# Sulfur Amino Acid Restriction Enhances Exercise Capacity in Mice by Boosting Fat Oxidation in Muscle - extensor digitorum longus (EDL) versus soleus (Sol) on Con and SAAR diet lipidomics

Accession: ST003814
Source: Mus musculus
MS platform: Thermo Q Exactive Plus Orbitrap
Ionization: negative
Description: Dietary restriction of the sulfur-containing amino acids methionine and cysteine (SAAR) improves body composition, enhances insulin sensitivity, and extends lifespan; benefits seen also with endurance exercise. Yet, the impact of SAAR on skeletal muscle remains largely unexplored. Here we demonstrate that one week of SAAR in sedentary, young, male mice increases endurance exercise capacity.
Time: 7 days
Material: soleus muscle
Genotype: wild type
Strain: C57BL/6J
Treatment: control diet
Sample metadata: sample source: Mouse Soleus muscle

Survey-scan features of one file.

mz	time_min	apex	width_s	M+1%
267.934	5.57	1.3e5	24	-
299.866	5.60	1.6e5	43	-
269.838	5.60	9.9e4	41	-
505.266	5.60	9.5e4	31	-
289.993	5.60	8.7e4	40	-
221.852	5.62	1.6e5	34	-
509.260	5.62	1.1e5	18	31
301.863	5.62	5.7e4	43	-
539.271	5.62	2.9e4	9	-
432.954	5.62	2.7e4	21	-
258.819	5.65	1.6e5	65	-
231.979	5.65	1.2e5	66	-
301.826	5.65	8.7e4	53	-
279.858	5.65	2.6e4	21	-
297.869	5.67	1.7e5	41	-
256.822	5.67	1.7e5	63	-
253.827	5.67	1.6e5	62	-
271.835	5.67	1.1e5	39	-
219.855	5.67	1.0e5	63	-
217.108	5.67	5.8e4	7	-
305.900	5.67	2.6e4	12	-
435.224	5.70	9.8e4	21	-
217.808	5.70	2.5e4	22	-
201.870	5.72	2.3e4	15	-
319.827	5.72	2.3e4	7	-
535.241	5.75	3.0e4	30	-
217.104	5.75	2.6e4	16	-
293.993	5.75	2.6e4	13	-
503.286	5.77	2.1e4	9	-
421.172	5.79	8.1e4	13	-
283.229	5.79	4.6e4	53	-
203.799	5.79	2.2e4	10	-
225.025	5.79	2.2e4	16	-
580.307	5.79	2.0e4	10	-
534.264	5.82	2.3e4	10	-
381.228	5.82	2.1e4	13	-
299.829	5.84	8.9e4	52	28
283.110	5.84	4.9e4	21	-
791.543	5.87	2.9e4	28	-
321.171	5.87	1.8e4	7	-
